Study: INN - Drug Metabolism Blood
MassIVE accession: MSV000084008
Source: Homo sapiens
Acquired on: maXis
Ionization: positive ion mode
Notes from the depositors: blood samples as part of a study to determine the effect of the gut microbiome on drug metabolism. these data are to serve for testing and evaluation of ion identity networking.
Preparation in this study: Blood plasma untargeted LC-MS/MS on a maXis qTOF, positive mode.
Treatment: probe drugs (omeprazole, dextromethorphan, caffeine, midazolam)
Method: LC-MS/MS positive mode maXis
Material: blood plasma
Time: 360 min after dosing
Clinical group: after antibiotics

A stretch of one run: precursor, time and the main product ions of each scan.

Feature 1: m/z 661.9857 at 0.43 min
Ion m/z, INTENSITY
169.055, 7.4
171.065, 9.5
176.066, 10.4
290.086, 5.9
315.078, 40.2
350.072, 13.6
352.994, 7.1
353.031, 10.9
354.037, 7.4
355.036, 6.5
373.866, 7.4
374.998, 9.5
381.015, 5.9
382.932, 7.7
412.971, 9.5
428.905, 6.5
444.124, 6.8
482.949, 6.2
484.179, 6.5
501.344, 7.1
523.164, 6.8
532.929, 12.4
564.959, 8.6
567.037, 6.2
622.033, 19.5
622.719, 9.2
629.285, 6.5
659.985, 100.0

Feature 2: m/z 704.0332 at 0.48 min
Ion m/z, INTENSITY
202.998, 7.7
269.042, 7.7
269.141, 4.9
315.077, 4.2
337.066, 4.7
427.982, 9.2
470.972, 9.4
484.935, 8.4
519.003, 5.7
521.007, 4.2
521.130, 12.4
544.932, 5.4
574.945, 5.9
578.544, 11.1
582.017, 6.2
582.987, 8.7
596.929, 7.4
599.040, 5.4
612.995, 4.5
644.010, 100.0
644.466, 4.9
645.021, 18.3
646.016, 5.4
646.107, 5.7
648.213, 4.0
650.000, 8.7
685.111, 6.9

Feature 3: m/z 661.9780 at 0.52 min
Ion m/z, INTENSITY
149.013, 14.3
191.040, 12.2
263.001, 6.5
269.011, 10.9
308.975, 10.2
315.078, 23.8
360.986, 9.2
375.000, 14.3
381.023, 12.2
402.973, 7.5
440.996, 10.9
476.940, 5.8
478.992, 5.4
484.766, 8.2
494.919, 8.2
496.945, 5.4
530.035, 8.2
538.923, 8.5
542.883, 13.3
546.748, 10.9
554.922, 8.8
622.018, 26.5
647.095, 8.2
659.981, 100.0
660.059, 5.8
661.977, 24.8

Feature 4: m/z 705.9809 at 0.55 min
Ion m/z, INTENSITY
84.074, 7.7
234.085, 11.4
353.025, 6.2
362.844, 3.4
405.008, 5.2
483.004, 8.1
522.922, 3.4
526.843, 6.4
550.463, 8.1
588.818, 3.6
593.923, 4.3
602.608, 5.4
617.046, 4.9
631.033, 4.5
644.014, 100.0
645.010, 25.3
645.832, 3.7
645.998, 16.5
646.039, 6.4
648.130, 3.0
661.996, 3.0
662.030, 5.4
665.981, 4.3
672.960, 5.2
689.033, 4.3
692.020, 5.1
703.197, 4.1
705.972, 5.4

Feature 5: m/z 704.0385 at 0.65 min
Ion m/z, INTENSITY
80.948, 4.5
84.078, 7.4
205.947, 3.5
210.052, 7.4
331.041, 3.3
375.005, 3.2
408.982, 4.0
439.103, 6.5
461.962, 3.5
486.984, 3.0
512.842, 4.2
538.103, 4.2
542.126, 3.8
556.915, 4.6
572.558, 4.0
582.493, 3.6
589.932, 2.6
590.135, 2.7
591.121, 2.7
602.003, 3.6
622.026, 3.6
644.009, 100.0
645.017, 21.2
646.032, 3.9
647.454, 2.6
649.289, 3.0
656.013, 4.3
657.259, 3.2

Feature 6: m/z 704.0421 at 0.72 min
Ion m/z, INTENSITY
210.047, 5.5
229.979, 3.5
236.850, 5.2
294.876, 5.2
302.975, 3.1
362.915, 2.5
436.825, 2.8
472.445, 6.1
480.026, 4.3
490.755, 2.4
521.974, 7.7
522.953, 3.2
527.887, 4.4
546.953, 3.2
548.830, 4.1
552.695, 3.1
555.900, 3.2
601.895, 2.7
642.187, 2.3
642.825, 3.1
644.010, 100.0
645.012, 11.6
646.000, 2.3
685.989, 2.8

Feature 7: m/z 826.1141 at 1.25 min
Ion m/z, INTENSITY
144.080, 4.7
188.069, 33.2
203.054, 15.5
205.097, 12.4
206.102, 7.1
209.115, 5.3
249.062, 4.6
289.948, 4.4
478.011, 9.1
506.821, 5.1
546.865, 6.4
584.438, 6.8
602.015, 3.6
621.940, 8.0
622.031, 100.0
623.026, 8.4
624.041, 9.7
625.001, 3.3
643.999, 6.8
708.825, 4.2
708.964, 4.9
712.929, 4.4
722.883, 5.8
722.956, 3.3
734.850, 6.0
752.849, 5.7
757.919, 6.0
759.853, 4.2

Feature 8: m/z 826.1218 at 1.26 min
Ion m/z, INTENSITY
146.060, 4.9
188.073, 22.2
189.072, 7.1
204.887, 3.8
205.100, 11.5
207.100, 2.4
208.037, 2.4
249.061, 7.6
266.036, 4.7
292.967, 2.7
332.936, 2.4
335.971, 2.8
383.837, 2.7
393.964, 2.2
407.178, 2.8
521.059, 5.1
558.017, 2.2
567.329, 3.4
570.874, 2.8
621.692, 2.2
622.031, 100.0
623.029, 11.0
636.982, 2.8
644.013, 4.8
716.774, 3.8
723.468, 2.0
750.832, 3.4
815.821, 4.6

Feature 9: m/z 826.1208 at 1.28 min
Ion m/z, INTENSITY
188.071, 12.0
189.073, 4.9
205.097, 23.3
206.105, 4.4
249.071, 2.3
292.958, 2.2
395.959, 2.5
576.894, 2.0
603.540, 3.1
622.027, 100.0
623.028, 17.9
624.027, 3.1
644.006, 3.4
726.868, 2.3
732.550, 2.8
759.966, 2.4
790.025, 2.5

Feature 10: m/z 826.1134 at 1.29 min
Ion m/z, INTENSITY
118.064, 3.1
188.072, 14.1
188.101, 3.1
189.074, 2.2
205.098, 28.0
206.095, 2.3
354.936, 2.2
541.872, 2.2
620.919, 2.2
622.026, 100.0
623.030, 16.0
624.013, 2.1
644.012, 3.9
686.969, 3.7
762.960, 2.0

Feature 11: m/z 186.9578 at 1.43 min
Ion m/z, INTENSITY
114.045, 5.5
117.057, 6.0
118.064, 45.6
142.066, 7.3
143.077, 7.3
144.080, 30.1
146.060, 100.0
147.066, 8.1
163.001, 5.1
170.061, 20.9
171.942, 7.0

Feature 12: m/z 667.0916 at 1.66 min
Ion m/z, INTENSITY
175.040, 9.7
291.941, 6.9
396.811, 10.0
399.018, 9.4
413.989, 10.6
420.963, 8.4
425.960, 7.5
446.974, 8.8
463.079, 5.3
469.170, 5.9
477.971, 8.8
479.133, 10.6
497.937, 7.8
504.780, 5.6
520.052, 6.2
522.693, 9.7
528.056, 8.4
622.028, 100.0
622.518, 6.9
623.029, 12.5
624.019, 5.3
624.907, 11.2

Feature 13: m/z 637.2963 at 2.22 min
Ion m/z, INTENSITY
187.115, 11.4
201.126, 8.3
227.025, 9.5
258.186, 30.5
386.949, 12.4
434.207, 8.6
476.038, 6.0
501.942, 5.1
518.999, 10.5
534.875, 7.6
549.021, 13.0
561.022, 10.5
572.076, 5.4
635.287, 8.6
637.295, 100.0

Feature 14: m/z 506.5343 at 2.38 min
Ion m/z, INTENSITY
131.111, 18.3
156.097, 18.9
159.095, 57.3
196.141, 23.8
201.129, 18.9
216.095, 19.5
224.160, 23.2
233.078, 25.6
296.061, 26.2
303.170, 22.6
316.130, 19.5
334.914, 25.0
362.687, 23.2
401.296, 18.3
402.421, 23.2
403.297, 18.3
406.905, 25.0
416.243, 38.4
449.915, 30.5
465.567, 26.2
472.744, 48.2
473.194, 20.7
488.325, 32.3
498.801, 19.5
501.779, 39.0
502.936, 22.6
503.268, 23.8
506.531, 100.0

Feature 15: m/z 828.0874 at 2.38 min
Ion m/z, INTENSITY
157.095, 15.7
207.060, 9.8
257.190, 12.5
293.115, 16.1
359.195, 12.5
399.064, 12.5
508.093, 15.7
515.263, 13.3
569.140, 11.8
574.782, 8.6
586.320, 8.6
614.724, 9.0
644.004, 12.5
705.339, 13.7
714.349, 9.0
722.994, 11.4
725.065, 13.3
736.419, 9.4
741.612, 14.9
748.320, 9.4
764.198, 13.3
774.143, 13.3
787.013, 17.2
804.587, 17.6
809.009, 11.4
820.863, 19.2
821.274, 20.4
828.086, 100.0

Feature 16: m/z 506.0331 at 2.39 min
Ion m/z, INTENSITY
110.071, 5.8
130.108, 5.5
147.077, 6.5
175.071, 10.8
175.120, 7.8
201.125, 8.6
216.135, 9.5
271.179, 8.3
280.185, 10.8
314.209, 7.0
317.132, 8.0
401.289, 10.9
401.911, 6.3
402.295, 6.0
453.178, 10.4
453.507, 6.3
459.243, 12.4
460.264, 7.3
463.272, 8.6
484.277, 7.3
487.782, 10.9
488.267, 7.3
488.588, 7.1
497.520, 7.6
501.523, 18.1
501.784, 12.9
502.281, 5.6
506.034, 100.0

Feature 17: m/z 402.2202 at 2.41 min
Ion m/z, INTENSITY
86.096, 50.3
110.074, 10.7
130.064, 17.0
131.063, 10.2
156.114, 11.7
159.090, 69.3
160.093, 10.7
173.126, 10.1
175.120, 31.9
201.122, 23.9
216.140, 9.4
239.119, 21.9
271.179, 30.0
287.164, 11.1
288.206, 100.0
309.184, 18.3
323.183, 18.2
343.835, 15.0
345.222, 9.7
365.697, 11.2
378.186, 11.4
387.857, 9.1
394.202, 11.9
395.225, 9.4
397.713, 16.5
397.967, 12.4
398.473, 14.9
402.226, 15.2

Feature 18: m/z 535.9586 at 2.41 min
Ion m/z, INTENSITY
90.980, 27.5
157.108, 34.1
226.104, 36.3
309.184, 34.1
323.176, 31.9
332.032, 31.9
344.002, 57.1
346.833, 36.3
363.208, 20.9
384.781, 25.3
395.221, 42.9
395.862, 37.4
396.233, 29.7
402.208, 29.7
404.158, 35.2
426.965, 26.4
437.093, 24.2
440.834, 23.1
458.124, 29.7
465.891, 49.5
477.046, 34.1
497.192, 22.0
502.276, 44.0
509.256, 38.5
515.793, 44.0
527.281, 35.2
530.773, 53.8
535.951, 100.0

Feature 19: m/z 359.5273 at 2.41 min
Ion m/z, INTENSITY
86.063, 40.9
87.060, 16.5
112.086, 24.4
120.081, 100.0
121.084, 43.2
122.085, 23.9
141.117, 19.3
175.118, 19.9
190.104, 17.0
193.142, 19.3
195.110, 17.0
210.126, 45.5
217.136, 24.4
254.125, 17.0
254.162, 27.3
255.116, 21.0
261.132, 17.6
263.143, 35.8
268.149, 17.6
299.019, 28.4
305.163, 53.4
307.669, 29.0
322.194, 38.1
327.166, 21.0
329.671, 20.5
337.183, 17.0
353.851, 23.9
355.197, 19.3

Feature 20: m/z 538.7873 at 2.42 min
Ion m/z, INTENSITY
110.061, 5.0
131.064, 7.6
157.108, 5.9
165.103, 5.6
171.076, 10.8
172.074, 5.2
219.169, 5.0
227.117, 7.1
309.191, 5.7
310.193, 5.6
344.207, 5.9
387.083, 6.1
392.728, 5.7
406.960, 4.9
413.729, 4.9
434.870, 6.4
438.252, 4.9
441.859, 6.1
454.963, 5.2
479.858, 5.6
498.918, 5.9
503.993, 5.4
530.278, 14.2
531.643, 5.0
534.228, 5.9
535.962, 25.0
536.288, 7.1
538.788, 100.0

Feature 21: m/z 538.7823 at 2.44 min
Ion m/z, INTENSITY
151.072, 10.8
156.011, 8.8
271.032, 16.6
271.146, 9.8
276.973, 9.5
290.154, 13.5
293.011, 7.1
314.995, 6.4
317.138, 10.8
323.990, 7.4
337.753, 8.1
372.958, 6.8
384.199, 9.5
437.219, 8.4
438.990, 7.4
474.436, 14.5
478.117, 13.2
519.213, 6.8
530.272, 21.3
531.263, 8.1
536.113, 12.8
536.910, 9.5
538.782, 100.0

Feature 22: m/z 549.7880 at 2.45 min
Ion m/z, INTENSITY
110.070, 14.8
133.100, 1.3
138.066, 3.1
145.057, 1.4
159.090, 2.4
165.078, 3.3
170.061, 1.4
175.120, 3.8
195.086, 1.5
228.098, 2.0
243.123, 1.8
246.099, 1.4
251.133, 2.4
279.123, 1.7
284.991, 1.7
296.153, 10.3
297.153, 3.4
304.097, 1.4
306.120, 3.2
324.146, 9.8
325.161, 2.5
368.127, 1.6
412.146, 1.3
432.183, 1.3
453.193, 1.3
460.237, 1.6
541.787, 1.5
549.787, 100.0

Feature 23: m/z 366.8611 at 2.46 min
Ion m/z, INTENSITY
86.096, 28.5
110.070, 36.4
130.096, 12.4
131.082, 18.8
156.117, 13.3
158.093, 17.3
165.076, 14.1
169.079, 22.3
170.059, 12.2
173.135, 12.4
175.121, 36.8
180.076, 11.6
190.098, 34.3
201.126, 16.9
226.154, 12.2
239.142, 12.4
246.102, 11.8
271.179, 21.2
288.105, 15.0
288.203, 100.0
289.198, 16.3
296.147, 49.9
306.121, 19.5
324.149, 32.1
347.148, 12.6
356.843, 11.6
360.855, 23.6
361.185, 20.8

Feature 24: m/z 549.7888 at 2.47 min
Ion m/z, INTENSITY
76.876, 1.3
110.071, 9.7
138.070, 1.5
158.091, 1.5
158.108, 1.3
159.092, 4.5
169.074, 1.5
175.118, 1.8
203.067, 1.2
271.177, 2.4
296.150, 12.5
297.154, 1.7
306.120, 5.8
313.195, 1.3
322.115, 1.3
324.144, 9.4
325.110, 1.4
341.187, 1.2
396.961, 1.3
397.180, 1.2
435.178, 4.5
440.963, 1.5
488.317, 1.9
504.382, 1.3
525.281, 1.5
533.542, 1.3
541.275, 1.7
549.787, 100.0

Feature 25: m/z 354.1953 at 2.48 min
Ion m/z, INTENSITY
120.081, 100.0
121.086, 12.1
125.080, 6.9
126.051, 9.9
157.095, 6.7
162.114, 13.9
169.113, 9.7
175.120, 27.7
179.973, 6.4
193.135, 7.9
195.114, 15.3
208.890, 9.2
210.126, 12.1
217.131, 7.7
221.142, 10.2
235.112, 6.4
237.137, 12.1
264.162, 9.7
273.179, 7.7
289.163, 8.7
293.011, 10.6
296.179, 10.6
312.666, 24.5
313.007, 7.9
321.672, 17.3
322.185, 21.5
323.200, 7.2
326.981, 8.2

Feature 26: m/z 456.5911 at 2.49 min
Ion m/z, INTENSITY
80.945, 54.6
110.068, 45.5
129.107, 46.8
130.068, 48.1
144.904, 50.6
159.099, 45.5
175.122, 58.5
190.124, 50.6
204.126, 64.9
267.144, 41.6
282.995, 54.6
297.677, 62.4
316.136, 58.5
357.095, 55.9
359.185, 48.1
361.695, 100.0
362.693, 59.8
382.238, 48.1
389.245, 100.0
391.733, 41.6
395.090, 50.6
399.157, 41.6
405.230, 48.1
407.238, 98.7
408.250, 96.2
412.930, 45.5
431.714, 57.1
440.719, 46.8

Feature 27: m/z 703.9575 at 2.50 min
Ion m/z, INTENSITY
121.028, 6.5
126.056, 11.8
172.062, 12.3
173.131, 11.7
187.081, 9.0
201.123, 10.2
204.086, 27.8
214.066, 5.9
215.057, 6.0
256.089, 8.3
274.090, 35.8
292.105, 23.6
341.182, 6.3
367.157, 5.5
400.255, 5.1
404.721, 6.1
428.257, 6.7
488.271, 5.2
524.244, 6.3
555.302, 5.4
600.798, 6.3
607.988, 6.4
644.013, 100.0
645.019, 10.9
646.020, 5.5
657.239, 6.7
667.374, 5.6
674.365, 5.2

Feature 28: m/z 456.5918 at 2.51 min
Ion m/z, INTENSITY
110.074, 36.1
111.074, 36.9
130.063, 34.4
131.083, 23.8
156.118, 33.6
159.094, 100.0
160.092, 59.8
175.119, 95.9
179.092, 23.8
180.149, 26.2
190.133, 33.6
199.075, 28.7
229.106, 32.8
236.162, 36.1
297.176, 57.4
310.826, 38.5
332.216, 24.6
352.693, 41.0
379.255, 58.2
389.023, 45.1
389.246, 26.2
399.202, 32.0
405.216, 26.2
406.212, 27.9
407.249, 74.6
408.259, 54.1
450.929, 26.2
454.926, 36.1

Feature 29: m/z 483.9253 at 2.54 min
Ion m/z, INTENSITY
84.043, 7.2
86.096, 25.5
127.089, 7.0
132.101, 34.3
171.061, 6.1
201.127, 5.9
225.171, 5.9
228.964, 6.5
245.189, 15.7
277.129, 9.8
300.678, 9.0
310.090, 8.3
311.887, 7.6
323.688, 9.2
324.884, 6.3
328.985, 6.8
340.919, 7.4
348.090, 7.9
386.848, 6.3
389.720, 6.1
402.228, 6.8
403.239, 6.1
416.726, 7.0
434.925, 12.7
435.505, 7.6
480.712, 8.1
481.259, 100.0
482.260, 23.6

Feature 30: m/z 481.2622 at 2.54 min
Ion m/z, INTENSITY
166.062, 8.9
220.127, 7.2
247.923, 7.9
248.995, 8.9
249.149, 7.6
260.113, 12.8
260.961, 7.9
274.982, 14.1
280.995, 7.9
287.196, 8.2
362.944, 12.8
374.971, 6.2
386.140, 9.9
400.814, 9.9
416.220, 11.2
423.042, 11.2
424.891, 16.4
428.213, 10.5
434.989, 7.6
440.917, 12.5
466.735, 12.5
481.265, 100.0

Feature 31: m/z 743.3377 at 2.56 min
Ion m/z, INTENSITY
120.986, 8.8
184.067, 8.2
284.128, 8.6
338.158, 11.4
384.156, 8.4
477.034, 9.0
497.198, 10.8
501.260, 9.5
505.778, 8.4
516.277, 8.4
531.570, 8.4
556.946, 9.9
578.300, 8.6
592.283, 8.8
648.958, 16.1
664.058, 8.4
675.614, 10.1
680.332, 11.2
680.849, 13.1
694.367, 8.6
694.824, 9.5
733.985, 15.7
735.852, 10.1
737.337, 8.6
737.672, 20.0
738.010, 12.7
740.286, 8.4
743.345, 100.0

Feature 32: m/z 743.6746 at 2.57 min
Ion m/z, INTENSITY
83.021, 5.9
135.000, 8.5
214.120, 7.9
240.135, 25.0
241.088, 6.9
268.128, 13.6
283.114, 7.5
299.103, 7.2
300.978, 11.2
374.680, 7.7
380.180, 6.1
504.761, 6.1
510.173, 6.2
526.878, 6.1
527.064, 7.2
607.354, 6.7
637.277, 7.0
643.657, 7.0
649.633, 8.8
654.634, 8.0
680.345, 7.2
680.840, 10.3
682.310, 7.5
687.348, 8.5
707.297, 6.6
737.995, 7.5
738.347, 6.6
743.675, 100.0

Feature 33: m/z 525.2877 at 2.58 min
Ion m/z, INTENSITY
129.103, 6.9
201.083, 5.7
226.960, 7.1
252.936, 4.1
276.945, 3.5
307.001, 4.8
317.092, 4.1
328.891, 2.9
353.139, 2.8
366.976, 5.0
371.108, 6.7
377.012, 10.5
378.922, 6.4
464.030, 3.8
466.254, 4.8
470.236, 5.9
483.309, 3.3
498.022, 5.7
514.597, 6.4
520.870, 6.0
522.964, 10.2
525.285, 100.0

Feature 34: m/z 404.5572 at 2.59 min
Ion m/z, INTENSITY
86.095, 19.2
110.070, 22.1
130.056, 19.7
131.082, 21.6
156.116, 22.7
159.094, 19.2
166.062, 52.0
173.130, 56.5
175.120, 22.9
201.124, 26.1
201.146, 19.2
223.158, 24.3
234.125, 25.3
245.167, 24.3
251.151, 70.9
271.180, 60.0
288.204, 100.0
289.204, 25.3
293.162, 16.5
295.185, 17.6
304.156, 30.4
313.159, 20.8
324.153, 25.6
339.668, 25.3
340.170, 23.2
353.665, 22.4
398.887, 19.5
401.289, 97.9

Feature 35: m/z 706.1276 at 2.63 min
Ion m/z, INTENSITY
92.066, 14.7
173.127, 7.3
342.215, 6.8
386.897, 5.2
442.241, 6.2
455.756, 8.1
500.811, 5.4
519.780, 6.8
560.947, 5.9
567.805, 5.6
567.997, 6.8
568.350, 7.1
570.603, 5.4
571.123, 5.4
594.993, 5.4
600.027, 6.1
621.347, 9.0
643.947, 6.4
644.007, 100.0
645.005, 18.6
645.959, 5.6
646.020, 12.0
646.131, 6.8
685.900, 5.4
685.966, 5.4
691.639, 6.9
695.380, 7.6
703.875, 6.1

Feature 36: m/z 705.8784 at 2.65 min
Ion m/z, INTENSITY
185.103, 7.7
195.113, 5.7
197.046, 6.2
197.129, 6.2
201.126, 10.4
228.131, 6.8
274.082, 8.4
345.091, 10.4
369.244, 7.3
420.238, 9.0
442.259, 7.3
455.754, 8.8
456.262, 9.7
518.237, 6.2
544.642, 6.4
548.825, 7.7
572.058, 8.8
589.406, 5.9
604.950, 7.9
607.686, 5.7
617.869, 5.9
643.918, 5.7
644.014, 100.0
645.012, 15.6
651.602, 8.6
654.060, 7.5
666.939, 6.6
703.882, 6.4

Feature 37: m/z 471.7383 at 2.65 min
Ion m/z, INTENSITY
86.078, 15.9
86.094, 100.0
110.076, 33.5
132.102, 99.7
158.092, 10.3
199.178, 11.3
212.037, 10.6
221.106, 13.3
226.860, 13.0
245.183, 62.5
271.123, 12.0
293.168, 13.6
296.121, 12.0
296.151, 25.9
306.126, 15.3
306.235, 17.6
307.126, 10.6
324.147, 19.6
325.151, 11.0
336.651, 11.3
341.147, 13.6
368.874, 10.6
397.181, 27.2
403.173, 11.6
407.184, 10.6
435.180, 13.3
441.000, 11.0
453.192, 14.3

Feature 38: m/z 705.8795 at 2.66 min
Ion m/z, INTENSITY
134.060, 7.0
186.080, 7.0
226.949, 5.9
270.977, 3.5
276.170, 6.7
277.147, 6.7
287.137, 6.3
345.188, 6.3
346.869, 5.2
384.707, 8.3
407.156, 6.3
410.243, 5.7
451.272, 6.3
483.290, 3.5
554.922, 9.8
564.874, 4.3
602.026, 6.7
620.676, 7.8
624.266, 8.9
636.354, 4.3
636.995, 8.9
644.016, 100.0
645.003, 12.2
653.213, 4.3
654.892, 5.9
655.869, 3.5
677.183, 7.2

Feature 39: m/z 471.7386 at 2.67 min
Ion m/z, INTENSITY
86.096, 100.0
87.096, 5.4
110.069, 6.8
132.102, 62.7
133.101, 7.8
159.092, 15.2
173.128, 5.0
201.124, 5.6
228.099, 6.2
245.188, 21.4
246.179, 3.6
292.131, 2.9
296.151, 29.9
297.141, 3.5
306.124, 9.3
307.120, 7.4
324.148, 9.2
325.141, 3.8
332.221, 5.2
349.154, 10.2
349.652, 14.3
350.155, 3.7
397.188, 17.3
403.164, 3.4
453.193, 5.2
457.189, 4.2
462.732, 4.6
471.741, 5.3

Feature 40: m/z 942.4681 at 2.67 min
Ion m/z, INTENSITY
173.125, 6.2
224.111, 6.2
307.118, 6.7
330.119, 8.1
339.111, 6.9
341.222, 12.6
353.972, 6.2
453.178, 8.1
454.192, 6.7
463.050, 7.2
532.972, 6.9
551.239, 7.7
594.148, 6.2
594.252, 9.9
608.799, 7.9
611.261, 14.6
636.682, 6.2
644.029, 8.6
698.307, 9.9
700.295, 8.4
700.613, 11.9
798.489, 11.6
892.058, 6.9
897.556, 8.6
926.467, 6.9
940.271, 7.2
940.799, 13.6
942.472, 100.0

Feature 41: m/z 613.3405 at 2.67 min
Ion m/z, INTENSITY
213.125, 7.2
218.966, 6.4
238.950, 11.0
239.155, 11.5
274.143, 7.0
292.055, 7.8
299.291, 5.3
318.114, 5.9
323.061, 8.0
333.138, 9.4
359.037, 5.6
402.984, 7.8
404.907, 8.8
407.938, 8.8
436.947, 7.2
442.917, 13.1
475.990, 6.4
493.226, 6.4
506.797, 13.1
515.718, 11.0
553.235, 9.1
561.198, 5.6
613.343, 100.0

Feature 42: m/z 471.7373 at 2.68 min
Ion m/z, INTENSITY
86.095, 100.0
87.100, 10.7
132.102, 54.4
138.069, 5.3
159.082, 5.6
165.076, 10.3
169.075, 13.8
195.085, 9.7
201.129, 5.4
221.114, 5.6
245.187, 9.4
263.131, 10.7
271.118, 5.7
292.140, 10.4
296.153, 7.9
302.952, 5.9
324.149, 33.1
335.970, 5.4
342.156, 8.1
349.654, 5.7
369.126, 6.0
383.184, 5.7
385.165, 7.1
392.197, 5.6
397.183, 14.9
406.694, 7.9
453.188, 10.1
456.735, 6.3

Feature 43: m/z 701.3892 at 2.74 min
Ion m/z, INTENSITY
204.090, 2.9
266.151, 3.0
271.139, 3.0
290.977, 3.1
392.823, 2.7
442.183, 2.2
444.891, 2.4
448.843, 3.0
515.602, 2.3
536.008, 3.8
542.998, 2.3
570.261, 2.3
582.901, 2.4
584.835, 2.3
592.966, 2.5
597.900, 3.0
634.971, 3.2
642.782, 2.3
642.864, 2.2
643.275, 2.2
644.011, 100.0
645.011, 7.6
647.598, 3.0
659.082, 2.2
661.523, 2.3
661.852, 2.4
687.303, 4.4
687.533, 4.7

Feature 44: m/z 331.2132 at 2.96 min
Ion m/z, INTENSITY
133.100, 7.8
150.091, 5.6
151.098, 5.4
170.994, 6.2
188.916, 4.2
217.087, 6.7
229.188, 5.1
241.102, 6.7
244.994, 5.4
251.005, 8.0
268.097, 8.7
283.105, 10.5
295.231, 11.8
300.114, 6.5
301.115, 5.6
302.123, 13.2
312.255, 7.1
315.042, 7.4
329.108, 7.4
329.153, 5.8
329.191, 9.4
331.210, 100.0

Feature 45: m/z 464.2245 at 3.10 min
Ion m/z, INTENSITY
137.059, 18.6
164.931, 8.2
191.985, 11.0
203.069, 29.9
227.149, 13.8
279.118, 7.1
283.106, 6.2
285.224, 9.9
288.161, 65.0
289.177, 4.5
297.126, 81.1
298.131, 6.5
340.078, 9.3
344.120, 10.4
347.159, 7.3
352.148, 7.6
353.023, 14.4
363.023, 8.8
391.193, 4.5
400.948, 9.0
404.137, 11.6
409.226, 11.3
418.986, 8.5
443.181, 9.0
464.219, 100.0

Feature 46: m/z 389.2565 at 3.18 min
Ion m/z, INTENSITY
129.066, 13.1
135.006, 9.4
157.046, 13.1
175.036, 11.9
210.077, 12.5
210.182, 10.0
229.161, 10.9
245.107, 15.9
345.985, 7.8
353.211, 7.8
366.899, 7.5
387.210, 7.8
389.251, 100.0

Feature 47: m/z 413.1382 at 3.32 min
Ion m/z, INTENSITY
142.937, 100.0
145.062, 5.9
154.001, 8.7
160.923, 10.7
160.951, 30.9
175.152, 8.1
226.915, 7.6
228.935, 13.5
252.120, 9.8
254.197, 11.2
267.076, 4.5
267.147, 6.5
272.203, 10.1
313.153, 7.6
314.143, 6.7
333.155, 12.9
348.826, 9.6
351.121, 8.1
352.165, 7.6
380.186, 4.8
406.917, 7.3

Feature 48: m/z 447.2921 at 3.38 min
Ion m/z, INTENSITY
149.022, 8.0
159.031, 9.2
173.080, 9.2
187.148, 8.0
190.910, 8.5
268.132, 8.8
281.007, 9.7
293.118, 5.6
300.055, 7.5
308.957, 7.3
323.142, 4.6
353.668, 7.3
355.999, 3.9
368.224, 10.9
371.158, 8.3
384.784, 5.8
384.891, 6.6
387.100, 5.1
391.824, 6.3
414.312, 6.3
429.149, 6.1
431.165, 4.9
444.147, 7.1
447.290, 100.0

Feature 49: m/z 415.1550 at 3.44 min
Ion m/z, INTENSITY
95.085, 4.5
142.907, 7.0
142.940, 100.0
188.988, 8.0
215.081, 6.6
217.158, 10.5
217.189, 5.2
223.173, 4.5
255.203, 4.3
313.115, 5.2
331.219, 3.3
335.088, 4.3
337.248, 6.8
340.287, 6.6
352.024, 5.2
354.183, 5.2
362.085, 6.0
367.020, 4.7
384.984, 6.6
387.028, 4.5
397.279, 6.2
399.243, 3.7
413.134, 8.7
415.160, 11.3

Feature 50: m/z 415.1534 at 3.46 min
Ion m/z, INTENSITY
76.037, 10.9
112.954, 6.3
135.116, 10.0
142.938, 100.0
144.935, 8.0
184.989, 6.3
224.131, 7.5
225.117, 11.7
251.157, 8.3
253.951, 10.0
256.118, 10.0
256.207, 10.0
299.137, 17.5
327.118, 10.3
331.215, 7.7
339.260, 8.9
381.020, 5.7
381.241, 6.3
381.320, 5.7
395.203, 6.3
399.325, 13.2
413.177, 10.6
413.258, 8.9
413.315, 8.3
415.150, 40.7

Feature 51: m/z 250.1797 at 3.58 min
Ion m/z, INTENSITY
80.943, 6.2
114.943, 3.5
229.104, 7.8
230.975, 4.3
250.177, 100.0
